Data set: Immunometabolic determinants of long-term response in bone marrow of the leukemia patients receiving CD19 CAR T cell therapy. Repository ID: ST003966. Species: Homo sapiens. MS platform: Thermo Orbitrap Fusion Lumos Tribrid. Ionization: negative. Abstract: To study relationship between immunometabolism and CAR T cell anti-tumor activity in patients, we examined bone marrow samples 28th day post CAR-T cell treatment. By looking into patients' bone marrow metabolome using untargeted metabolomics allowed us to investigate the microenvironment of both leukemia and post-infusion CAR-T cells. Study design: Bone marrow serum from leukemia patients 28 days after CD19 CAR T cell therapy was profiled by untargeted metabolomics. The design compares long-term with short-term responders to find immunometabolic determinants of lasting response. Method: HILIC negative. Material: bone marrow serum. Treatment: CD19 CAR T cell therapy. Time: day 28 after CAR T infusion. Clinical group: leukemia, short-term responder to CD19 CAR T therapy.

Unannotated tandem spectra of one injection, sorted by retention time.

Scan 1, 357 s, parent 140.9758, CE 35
strong (>30%): 59.0134

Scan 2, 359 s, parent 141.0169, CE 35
strong (>30%): 59.0134

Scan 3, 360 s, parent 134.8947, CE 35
strong (>30%): 99.9252 134.8940

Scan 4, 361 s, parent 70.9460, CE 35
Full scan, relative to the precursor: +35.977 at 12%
strong (>30%): 56.5919 57.6925

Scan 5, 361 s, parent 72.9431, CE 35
strong (>30%): 40.8664 41.4857 50.7280 54.1299 57.6020 58.3470

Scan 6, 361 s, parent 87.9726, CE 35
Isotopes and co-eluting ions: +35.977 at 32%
strong (>30%): 41.9981 45.9019 59.0146

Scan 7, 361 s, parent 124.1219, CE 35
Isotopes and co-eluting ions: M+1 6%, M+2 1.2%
strong (>30%): 124.1213
medium (5-30%): 41.9890 47.0404 65.0582 100.0627 109.0591

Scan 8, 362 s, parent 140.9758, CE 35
strong (>30%): 59.0134
medium (5-30%): 70.9457

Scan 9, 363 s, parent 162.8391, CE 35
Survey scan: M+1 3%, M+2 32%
strong (>30%): 43.9970 59.0135 103.0397 118.9919 162.8386
medium (5-30%): 66.0372 73.8903 119.0502 131.0755

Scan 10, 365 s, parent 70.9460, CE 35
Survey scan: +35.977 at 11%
strong (>30%): 40.6316 41.0029 46.1083 48.3605 50.0258

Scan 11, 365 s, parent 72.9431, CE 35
strong (>30%): 43.2449 45.3427 49.1295 50.7281 54.2094 64.3815 66.3563 69.1334 69.4443 70.2314

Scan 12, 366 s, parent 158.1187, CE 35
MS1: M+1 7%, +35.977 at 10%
strong (>30%): 99.9253 116.9280
medium (5-30%): 59.0134 84.9382 114.9196 114.9487 158.1181
weak (<5%): 41.9982 59.9698 125.0120 128.0495

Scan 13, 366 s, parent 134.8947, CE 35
strong (>30%): 99.9253 134.8940

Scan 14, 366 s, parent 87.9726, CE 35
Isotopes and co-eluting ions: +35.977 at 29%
strong (>30%): 41.9981 44.0139
medium (5-30%): 49.0689 61.9159

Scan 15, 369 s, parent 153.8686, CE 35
strong (>30%): 153.8680
medium (5-30%): 41.0141 41.9981 59.0134 68.9956 88.0001 97.0277 111.0306 118.8993
weak (<5%): 102.9855

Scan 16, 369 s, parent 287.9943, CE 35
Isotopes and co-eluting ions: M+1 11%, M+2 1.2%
strong (>30%): 59.0134

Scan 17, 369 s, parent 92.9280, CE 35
strong (>30%): 59.0134
medium (5-30%): 65.0141 92.9275
weak (<5%): 60.0169

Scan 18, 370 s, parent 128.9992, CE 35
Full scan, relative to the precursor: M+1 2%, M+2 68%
strong (>30%): 41.0029 41.9982 57.0342 67.0186 70.9457 85.0291
medium (5-30%): 85.0652

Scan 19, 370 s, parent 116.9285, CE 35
strong (>30%): 99.9253 116.9280
medium (5-30%): 59.0134
weak (<5%): 73.0291

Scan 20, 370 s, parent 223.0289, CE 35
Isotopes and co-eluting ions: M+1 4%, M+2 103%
strong (>30%): 59.0134 70.9457
medium (5-30%): 74.9906
weak (<5%): 42.0125 78.9856 93.0007 103.8729 210.7826

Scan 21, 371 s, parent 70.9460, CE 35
strong (>30%): 50.7283 59.6938 62.4802

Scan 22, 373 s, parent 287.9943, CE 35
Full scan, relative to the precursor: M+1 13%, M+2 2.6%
strong (>30%): 59.0134

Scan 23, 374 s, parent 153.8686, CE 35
strong (>30%): 153.8680
medium (5-30%): 41.0142 41.9981 84.0200 111.0307 118.8991
weak (<5%): 45.0619 59.0134 68.9955 87.9999 97.0276

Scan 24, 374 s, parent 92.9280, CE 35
strong (>30%): 59.0134 92.9275
medium (5-30%): 60.0168 65.0142

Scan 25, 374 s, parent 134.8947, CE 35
strong (>30%): 99.9253 134.8941

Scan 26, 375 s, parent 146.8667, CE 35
strong (>30%): 61.9879
medium (5-30%): 59.0134 146.8662
weak (<5%): 41.9982 57.9753

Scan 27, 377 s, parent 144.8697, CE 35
strong (>30%): 41.9981 83.0500 101.0605 144.8691
medium (5-30%): 59.0135 80.0060 99.0811 100.9332 113.8443

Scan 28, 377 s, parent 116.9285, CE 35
strong (>30%): 99.9253 116.9280

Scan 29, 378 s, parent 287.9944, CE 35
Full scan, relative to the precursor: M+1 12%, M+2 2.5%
strong (>30%): 59.0134

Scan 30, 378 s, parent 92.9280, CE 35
strong (>30%): 59.0134 92.9275
medium (5-30%): 65.0141
weak (<5%): 60.0168 64.0063

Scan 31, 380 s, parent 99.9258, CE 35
strong (>30%): 59.0134
weak (<5%): 99.9253

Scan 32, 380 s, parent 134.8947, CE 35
strong (>30%): 99.9253 134.8941

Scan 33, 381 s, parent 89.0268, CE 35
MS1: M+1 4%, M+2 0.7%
strong (>30%): 41.0029 43.0185 89.0240

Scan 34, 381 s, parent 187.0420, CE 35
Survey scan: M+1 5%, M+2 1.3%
strong (>30%): 42.9993 115.0203
medium (5-30%): 71.0135 187.0413

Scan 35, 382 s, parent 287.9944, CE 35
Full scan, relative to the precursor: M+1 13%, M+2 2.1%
strong (>30%): 59.0134
weak (<5%): 143.9514 203.9724

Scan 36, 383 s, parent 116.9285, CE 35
strong (>30%): 99.9253 116.9280
weak (<5%): 43.0185

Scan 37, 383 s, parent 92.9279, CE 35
strong (>30%): 59.0134 92.9275
medium (5-30%): 60.0168
weak (<5%): 64.0064 65.0143

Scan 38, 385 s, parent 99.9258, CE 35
strong (>30%): 59.0134
weak (<5%): 99.9253

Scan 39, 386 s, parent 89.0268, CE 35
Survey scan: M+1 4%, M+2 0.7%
strong (>30%): 41.0029 43.0185 89.0240

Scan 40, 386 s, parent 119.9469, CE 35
strong (>30%): 59.0135
medium (5-30%): 60.0168

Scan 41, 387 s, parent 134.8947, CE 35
strong (>30%): 99.9253 134.8941

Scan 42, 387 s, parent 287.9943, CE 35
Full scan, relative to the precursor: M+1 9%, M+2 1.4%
strong (>30%): 59.0134
weak (<5%): 143.9513

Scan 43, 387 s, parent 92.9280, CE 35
strong (>30%): 59.0134
medium (5-30%): 60.0167 65.0141 92.9275
weak (<5%): 64.0064

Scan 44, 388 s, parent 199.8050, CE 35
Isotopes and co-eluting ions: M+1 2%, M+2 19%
strong (>30%): 41.9981 61.9879 162.8385
medium (5-30%): 59.0135 97.0039 164.8355 199.8043
weak (<5%): 113.0465 114.0302

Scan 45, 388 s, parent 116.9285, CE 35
strong (>30%): 99.9253 116.9280
medium (5-30%): 43.0185
weak (<5%): 59.0134 73.0291

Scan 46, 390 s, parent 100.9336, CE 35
strong (>30%): 59.0134
medium (5-30%): 60.0168 100.9331
weak (<5%): 83.9305

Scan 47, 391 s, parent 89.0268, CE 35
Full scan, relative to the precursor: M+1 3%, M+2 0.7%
strong (>30%): 43.0185 89.0240
medium (5-30%): 41.0029

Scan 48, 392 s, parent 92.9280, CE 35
strong (>30%): 59.0134
medium (5-30%): 60.0168 92.9275
weak (<5%): 65.0141

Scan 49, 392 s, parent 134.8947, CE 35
strong (>30%): 99.9253 134.8941

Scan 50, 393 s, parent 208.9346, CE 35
strong (>30%): 59.0135 68.9954 92.9275
medium (5-30%): 41.9981 51.9839 79.9807 112.9851

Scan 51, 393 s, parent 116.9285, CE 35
strong (>30%): 99.9253 116.9279
medium (5-30%): 43.0185
weak (<5%): 59.0134 73.0291

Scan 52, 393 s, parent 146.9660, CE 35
strong (>30%): 61.9879

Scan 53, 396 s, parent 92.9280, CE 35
strong (>30%): 59.0134
medium (5-30%): 60.0168 65.0141 92.9275
weak (<5%): 64.0064

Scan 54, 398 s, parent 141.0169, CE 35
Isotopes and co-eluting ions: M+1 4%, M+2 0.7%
strong (>30%): 59.0134

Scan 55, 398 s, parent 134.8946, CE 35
strong (>30%): 99.9253 134.8941

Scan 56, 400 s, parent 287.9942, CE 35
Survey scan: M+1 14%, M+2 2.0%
strong (>30%): 59.0134
weak (<5%): 143.9514 203.9723

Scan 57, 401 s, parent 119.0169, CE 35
strong (>30%): 59.0134

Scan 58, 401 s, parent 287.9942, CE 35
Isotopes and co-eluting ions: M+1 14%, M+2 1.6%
strong (>30%): 59.0134
medium (5-30%): 60.0168

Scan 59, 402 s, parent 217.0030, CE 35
strong (>30%): 59.0134
medium (5-30%): 174.9918
weak (<5%): 87.0083

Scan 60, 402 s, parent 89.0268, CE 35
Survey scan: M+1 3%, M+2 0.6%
strong (>30%): 43.0185 89.0240
medium (5-30%): 41.0029

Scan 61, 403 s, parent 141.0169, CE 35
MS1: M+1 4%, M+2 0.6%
strong (>30%): 59.0134

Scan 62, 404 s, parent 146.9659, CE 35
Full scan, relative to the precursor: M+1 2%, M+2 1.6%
strong (>30%): 61.9879
weak (<5%): 89.0239

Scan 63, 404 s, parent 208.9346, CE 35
strong (>30%): 68.9954 92.9275
medium (5-30%): 59.0135 77.1089 112.9852 128.0444 145.8729 154.9464 199.0511
